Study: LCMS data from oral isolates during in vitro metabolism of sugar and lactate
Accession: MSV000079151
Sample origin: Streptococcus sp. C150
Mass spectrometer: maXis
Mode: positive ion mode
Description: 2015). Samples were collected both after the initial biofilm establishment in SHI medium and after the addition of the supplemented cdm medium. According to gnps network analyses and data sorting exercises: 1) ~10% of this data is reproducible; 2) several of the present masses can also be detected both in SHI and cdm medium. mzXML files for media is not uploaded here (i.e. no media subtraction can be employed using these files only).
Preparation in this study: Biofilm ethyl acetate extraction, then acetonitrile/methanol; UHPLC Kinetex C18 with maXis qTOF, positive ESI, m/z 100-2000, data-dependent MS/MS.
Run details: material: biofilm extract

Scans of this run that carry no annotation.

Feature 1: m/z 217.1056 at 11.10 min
strong (>30%): 217.105
medium (5-30%): 214.922 195.070 177.031 161.130 156.989 153.017 136.934 134.943

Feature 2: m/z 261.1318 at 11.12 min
strong (>30%): 261.129
medium (5-30%): 259.284 248.151 241.877 233.106 227.173 227.060 220.939 219.899 217.157 208.925 203.141 179.070 161.130 119.084
weak (<5%): 259.108 242.863

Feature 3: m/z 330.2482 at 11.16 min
strong (>30%): 330.247 328.383 328.229 319.738 286.329 283.155 275.155 272.248 269.242 265.859 264.961 262.931 250.048 249.064 247.080 218.867 187.143 186.156 175.148 151.149 119.087 91.054

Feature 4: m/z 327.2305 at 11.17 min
strong (>30%): 327.227 286.312 119.080
medium (5-30%): 325.270 325.212 319.272 309.235 298.934 287.316 285.283 280.932 272.152 270.919 267.263 264.090 229.070 227.086 224.026 186.140 163.155 135.114 95.090

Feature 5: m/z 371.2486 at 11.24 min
strong (>30%): 371.245 364.251 353.314 329.249 329.097 328.236 313.206 312.294 309.210 305.171 303.196 301.317 288.985 285.171 271.929 264.275 250.061 244.018 215.909 187.157 162.944 136.937

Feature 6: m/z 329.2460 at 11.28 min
strong (>30%): 329.244 286.305
medium (5-30%): 327.230 326.172 309.238 306.086 293.949 287.312 260.908 248.898 237.959 232.866 213.945 205.915 157.116 109.100 108.090 95.084
weak (<5%): 225.010 119.087 101.945

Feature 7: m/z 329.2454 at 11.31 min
strong (>30%): 329.245 286.305
medium (5-30%): 327.228 319.183 313.287 313.192 309.232 307.160 294.185 288.306 287.188 285.178 273.092 271.244 271.202 226.955 202.893 195.935 189.164 186.227 184.080 173.962

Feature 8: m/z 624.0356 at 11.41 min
strong (>30%): 622.029
medium (5-30%): 558.015 540.007 477.990 475.991 455.986
weak (<5%): 624.035 541.014 393.970 351.956 331.949 245.937

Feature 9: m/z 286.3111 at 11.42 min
strong (>30%): 286.310
medium (5-30%): 284.302 266.015 253.183 244.186 214.129 208.177 207.956 206.164 204.151 175.111 169.101 167.088 163.109 159.082 151.110 149.132 143.104 135.086 133.107 115.056 107.084

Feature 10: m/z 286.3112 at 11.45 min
strong (>30%): 286.309
medium (5-30%): 284.303 276.169 271.242 269.297 263.161 233.101 200.153 187.148 173.099 169.191 161.134 149.101 135.083 133.105 119.085 109.066
weak (<5%): 251.985 201.182 169.098 162.135 123.115

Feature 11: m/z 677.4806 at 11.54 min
strong (>30%): 677.480
medium (5-30%): 669.844 636.872 634.373 633.812 602.258 599.010 593.126 553.935 545.099 511.909 495.424 492.836 420.854 386.185 385.942 376.253 375.303 325.286 231.102 161.960 135.006

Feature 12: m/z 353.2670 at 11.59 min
strong (>30%): 353.264
medium (5-30%): 348.429 335.294 330.087 313.294 313.090 311.191 310.174 306.281 293.196 285.182 282.138 269.931 269.229 251.205 247.866 243.126 237.284 233.225 210.039 167.150 117.073

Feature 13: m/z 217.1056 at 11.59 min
strong (>30%): 217.105
medium (5-30%): 193.021 187.133 175.984 170.023 163.127 154.080 141.033 139.052 120.081 92.904
weak (<5%): 170.104

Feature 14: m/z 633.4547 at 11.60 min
strong (>30%): 633.458
medium (5-30%): 631.469 608.816 565.787 542.782 493.428 463.378 397.911 393.126 389.878 381.801 349.205 328.231 327.229 304.264 299.176 275.195 264.278 227.906 226.949 188.917 163.109

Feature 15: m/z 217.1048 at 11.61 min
strong (>30%): 217.105
medium (5-30%): 215.056 214.132 205.139 201.165 186.918 182.106 173.086 165.986 147.013 146.960 123.024 107.091 100.997

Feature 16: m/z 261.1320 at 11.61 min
strong (>30%): 261.131
medium (5-30%): 259.101 248.092 242.103 205.133 203.141 180.947 173.044 121.095 117.938

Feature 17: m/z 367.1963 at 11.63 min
strong (>30%): 367.194
medium (5-30%): 365.133 360.176 360.036 336.213 328.227 327.237 326.218 325.202 307.212 267.126 217.060 215.064 197.053 193.109 184.079 147.011 134.922 121.104 109.106 107.086 105.002

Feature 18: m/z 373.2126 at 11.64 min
strong (>30%): 373.211
medium (5-30%): 371.251 371.185 364.118 353.956 348.994 345.108 332.111 329.241 329.180 328.994 326.118 313.188 303.120 297.804 274.195 245.940 229.959 161.130 155.978 112.080 97.068

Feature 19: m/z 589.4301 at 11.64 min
strong (>30%): 589.427
medium (5-30%): 587.391 554.009 527.854 514.135 509.318 475.824 461.187 459.232 431.337 426.827 424.827 382.163 343.118 337.194 332.939 329.241 328.952 309.214 282.278 264.119 260.146

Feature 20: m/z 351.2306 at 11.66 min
strong (>30%): 351.230
medium (5-30%): 349.186 328.231 327.226 310.220 309.220 193.068 184.074 151.006
weak (<5%): 342.270 309.935 289.171 270.922 229.920 229.097 222.055 217.071 208.887 176.063 145.103 114.919 95.090

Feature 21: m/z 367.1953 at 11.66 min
strong (>30%): 367.195
medium (5-30%): 365.135 364.255 351.283 329.247 327.224 309.218 283.209 263.098 259.245 231.038 193.103 185.137 184.101 161.026 147.047 123.010 121.104 107.086 105.001 97.967 95.086

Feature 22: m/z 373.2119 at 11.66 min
strong (>30%): 373.213
medium (5-30%): 371.314 371.262 371.196 364.821 358.018 339.001 338.068 330.247 328.985 327.139 317.110 308.997 306.943 247.938 236.170 209.944 198.972 189.161 184.972 168.930 160.973

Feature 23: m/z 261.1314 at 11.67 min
strong (>30%): 261.131
medium (5-30%): 259.284 259.117 259.088 248.113 238.939 236.981 210.954 204.140 197.974 195.965 187.201 186.969 168.971 112.074 92.054
weak (<5%): 259.192 203.131

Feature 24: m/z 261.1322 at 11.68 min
strong (>30%): 261.131 259.204
medium (5-30%): 259.284 243.229 239.072 222.195 216.137 203.151 200.899 161.095 150.126 139.036 120.077 107.965 105.033
weak (<5%): 259.245 150.909

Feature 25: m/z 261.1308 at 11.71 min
strong (>30%): 261.130 259.204
medium (5-30%): 259.287 259.245 259.088 234.924 229.142 222.177 221.163 219.135 170.114 166.903 160.984 120.042

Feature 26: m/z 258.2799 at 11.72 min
strong (>30%): 258.278 245.088 232.924 228.947 211.151 208.140 165.003
medium (5-30%): 256.267 253.041 251.912 238.039 235.855 214.167 193.046 186.934 182.971 179.065 178.948 175.148 174.908 171.118 139.111

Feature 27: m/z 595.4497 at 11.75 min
strong (>30%): 310.221 309.219
medium (5-30%): 329.256 327.230 309.897 173.131 167.033
weak (<5%): 595.449 580.518 579.509 564.812 547.410 525.141 464.965 459.915 452.306 442.971 406.829 307.261 267.019 260.130 119.082

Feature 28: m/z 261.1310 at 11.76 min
strong (>30%): 261.132
medium (5-30%): 259.293 253.944 250.956 248.857 232.104 222.179 205.156 204.157 190.131 190.109 183.130 109.095 98.971 92.950
weak (<5%): 212.112

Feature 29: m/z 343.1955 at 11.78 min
strong (>30%): 343.193
medium (5-30%): 341.237 325.177 300.161 299.220 294.926 288.022 287.237 277.971 277.902 263.102 251.255 233.088 199.152 187.146 185.026 178.780 163.073 162.906 153.017 145.032 109.100

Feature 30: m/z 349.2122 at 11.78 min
strong (>30%): 349.209 309.217
medium (5-30%): 347.211 347.185 328.227 327.225 322.223 312.262 312.220 311.232 310.219 301.013 287.242 271.230 263.179 247.083 220.903 212.957 209.140 174.143 143.085 137.097

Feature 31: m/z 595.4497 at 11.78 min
strong (>30%): 309.217
medium (5-30%): 593.343 593.280 579.516 558.665 546.153 527.205 464.128 428.177 395.082 361.200 350.963 328.231 327.225 312.347 310.223 305.268 246.111 227.176 222.949 198.181 175.098

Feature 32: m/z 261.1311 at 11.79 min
strong (>30%): 261.131
medium (5-30%): 259.204 245.194 243.213 222.191 216.011 207.162 203.137 201.097 195.058 186.917 176.034 161.024 118.978 105.071

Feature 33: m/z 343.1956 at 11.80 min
strong (>30%): 343.192
medium (5-30%): 341.351 291.226 287.239 287.109 286.315 283.202 279.896 277.119 262.054 256.908 251.258 235.171 207.070 192.043 184.077 183.034 163.076 151.005 146.999 128.981 110.974

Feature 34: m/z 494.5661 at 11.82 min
strong (>30%): 494.565
medium (5-30%): 475.334 455.997 453.789 404.229 378.096 372.871 369.344 364.907 359.244 349.217 344.199 337.117 303.151 276.947 270.315 265.010 242.274 219.176 192.960 184.085
weak (<5%): 258.973

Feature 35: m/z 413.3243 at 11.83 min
strong (>30%): 413.323
medium (5-30%): 411.164 400.743 389.194 376.268 375.165 375.041 371.205 366.298 353.248 331.216 302.877 301.162 293.206 285.165 255.857 240.906 240.055 235.873 216.925 215.994 159.115

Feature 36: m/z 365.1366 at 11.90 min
strong (>30%): 365.137 337.205
medium (5-30%): 360.214 359.259 347.326 341.189 338.211 326.220 325.216 324.248 323.227 319.191 304.268 291.953 286.305 259.255 250.080 243.210 193.093 158.957 154.127 147.011

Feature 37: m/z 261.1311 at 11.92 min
strong (>30%): 261.130
medium (5-30%): 259.274 259.092 243.201 235.036 223.178 222.184 217.198 211.036 211.012 207.131 203.174 191.137 167.140 165.072 147.115 121.100
weak (<5%): 213.073 203.143

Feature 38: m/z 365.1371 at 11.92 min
strong (>30%): 365.135
medium (5-30%): 363.299 347.207 345.245 337.088 327.239 323.228 321.199 319.193 317.220 309.217 285.198 276.150 269.157 235.000 233.073 216.105 207.979 207.099 193.079 149.130 97.034

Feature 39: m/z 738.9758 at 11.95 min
strong (>30%): 738.980 184.072
medium (5-30%): 737.453 736.582 736.506 686.052 646.738 599.828 578.860 555.758 542.763 534.353 481.786 453.132 413.314 386.259 376.334 370.346 262.086 239.241 197.137 150.052

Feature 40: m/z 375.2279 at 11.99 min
strong (>30%): 375.227
medium (5-30%): 373.274 373.226 311.222 245.073 223.056
weak (<5%): 355.196 348.161 334.160 332.257 332.195 319.187 226.071 221.087 217.195 217.154 161.128 114.131 104.963

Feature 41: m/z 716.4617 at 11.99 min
strong (>30%): 716.461 577.549 184.072
medium (5-30%): 714.482 518.486 429.108 398.150 386.775 383.191 375.223 365.147 353.252 339.280 329.867 315.100 308.298 287.225 214.018 186.081 166.084 141.156 127.147

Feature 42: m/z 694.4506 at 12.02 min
strong (>30%): 694.446
medium (5-30%): 692.557 692.489 692.023 691.976 690.555 646.106 628.462 621.590 619.414 583.678 555.378 547.158 534.873 457.034 424.844 391.207 375.228 350.147 243.098 184.076 107.966

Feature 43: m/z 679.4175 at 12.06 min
strong (>30%): 679.415
medium (5-30%): 677.528 677.416 626.721 592.171 535.534 526.218 404.917 396.412 380.255 377.195 367.155 365.133 348.209 335.099 327.283 170.073 169.922 160.893 135.001 120.959 109.098

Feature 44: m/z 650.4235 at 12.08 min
strong (>30%): 650.420
medium (5-30%): 648.483 648.323 647.381 551.029 483.124 378.278 359.025 309.182 299.258 264.268 107.967
weak (<5%): 648.766 647.933 594.056 521.431 513.864 450.129 449.192 324.302 200.959 157.091

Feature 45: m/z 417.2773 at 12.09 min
strong (>30%): 417.274
medium (5-30%): 415.257 402.346 400.225 399.318 361.223 347.292 341.244 334.888 306.208 303.213 301.912 275.198 265.963 246.220 231.171 221.110 214.968 134.108

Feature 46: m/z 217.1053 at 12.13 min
strong (>30%): 217.105
medium (5-30%): 189.133 136.853 120.055

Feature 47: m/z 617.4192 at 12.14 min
strong (>30%): 617.424 614.362 613.874 540.009 539.998 478.977 425.816 342.219 331.238 329.245 327.229 298.165 210.106 143.073 102.048
medium (5-30%): 557.735 485.336 402.282 331.963 313.318 304.115 175.095

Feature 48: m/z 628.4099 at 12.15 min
strong (>30%): 628.405
medium (5-30%): 625.925 618.419 569.328 558.802 485.314 475.317 416.281 341.250 341.216 339.289 338.925 329.247 325.213 317.138 309.220 271.257 264.268 228.146 217.098 188.103 109.100

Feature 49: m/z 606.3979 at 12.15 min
strong (>30%): 606.393
medium (5-30%): 596.907 316.901 287.168 177.107
weak (<5%): 603.543 569.362 501.676 495.579 472.851 432.889 421.233 364.282 343.159 335.289 326.204 318.852 314.256 313.311 310.303 275.132 265.159

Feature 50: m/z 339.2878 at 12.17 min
strong (>30%): 339.288
medium (5-30%): 337.236 337.105 299.172 257.879 239.238 214.983 211.105 185.037 185.018 184.890 105.031

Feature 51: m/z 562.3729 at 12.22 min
strong (>30%): 562.365
medium (5-30%): 560.382 559.409 546.400 544.262 543.501 479.291 397.374 376.341 337.015 321.234 307.899 307.180 277.149 265.172 244.211 199.118 196.091 184.888 184.074 177.121 135.105

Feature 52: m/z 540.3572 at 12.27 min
strong (>30%): 540.355
medium (5-30%): 336.935 282.285 177.108
weak (<5%): 532.317 520.564 519.837 514.167 512.238 504.318 495.331 479.535 417.346 411.899 398.384 247.130 242.165 231.178 221.128 200.962 173.894 97.101

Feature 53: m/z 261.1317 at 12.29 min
strong (>30%): 261.129
medium (5-30%): 222.181 221.158 203.138
weak (<5%): 259.279 259.156 239.894 234.110 232.183 220.132 217.882 180.084 180.065 156.884

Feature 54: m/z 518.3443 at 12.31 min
strong (>30%): 518.343
weak (<5%): 515.865 515.402 507.347 478.320 477.314 448.982 395.232 372.867 302.168 300.299 288.934 271.240 270.982 266.275 245.113 225.897 177.105 158.990 153.135 150.121 133.089

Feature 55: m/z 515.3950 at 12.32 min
strong (>30%): 513.229 507.344 489.523 477.329 475.404 475.325 473.297 447.898 436.253 401.277 388.287 358.335 331.223 291.070 287.313 285.841 237.116 224.882 222.931 219.857 153.002 134.999

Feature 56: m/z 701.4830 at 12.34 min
strong (>30%): 701.477
medium (5-30%): 699.442 698.614 659.282 585.863 564.538 563.537 561.516 376.256 365.300 356.228 325.273 301.214 295.285 294.933 282.278 226.963 216.934 184.070 149.130 125.096 122.102

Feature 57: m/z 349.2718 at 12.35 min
strong (>30%): 349.271
medium (5-30%): 347.290 347.260 347.155 333.270 332.739 331.270 327.220 311.236 309.216 306.103 305.206 301.218 297.220 290.252 289.249 264.961 194.983 181.084 136.104
weak (<5%): 334.280 179.102

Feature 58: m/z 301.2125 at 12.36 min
strong (>30%): 301.210 258.249
medium (5-30%): 277.272 276.260 275.258 257.247 240.240 223.180 175.933 174.156 133.100 124.119 112.090 112.074 98.106
weak (<5%): 299.348 299.196 296.130 278.270 213.067 191.167 95.080

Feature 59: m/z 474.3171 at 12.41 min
strong (>30%): 474.317
medium (5-30%): 199.121
weak (<5%): 472.817 472.323 471.813 459.300 453.412 428.906 406.950 375.948 338.961 303.938 297.117 282.225 275.155 262.947 230.162 200.953 193.098 128.950 120.005 109.120

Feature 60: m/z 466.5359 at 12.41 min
strong (>30%): 466.532
medium (5-30%): 464.373 457.485 430.098 427.189 424.278 423.290 422.357 417.956 383.912 381.187 292.215 286.305 270.978 267.198 262.108 235.879 231.174 194.933 177.131 135.077 133.082

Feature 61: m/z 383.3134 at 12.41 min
strong (>30%): 383.310
medium (5-30%): 370.358 360.253 356.912 354.683 350.218 348.291 343.265 338.881 331.217 314.209 313.203 309.305 302.216 299.896 295.197 291.270 245.101 216.134 215.254 214.257 190.161

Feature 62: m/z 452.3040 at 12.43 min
strong (>30%): 452.302
medium (5-30%): 450.716 450.286 435.335 390.223 372.871 307.187 295.155 242.900 233.155 220.011 219.208 213.122
weak (<5%): 449.281 407.211 391.282 387.190 384.860 371.163 355.324 295.199 201.018

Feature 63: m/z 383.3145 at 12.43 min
strong (>30%): 383.312
medium (5-30%): 373.286 363.299 358.746 353.671 343.221 335.208 326.215 325.206 313.192 301.231 299.004 291.263 279.953 265.266 226.957 184.066 180.086
weak (<5%): 381.237 348.150 344.358 339.232
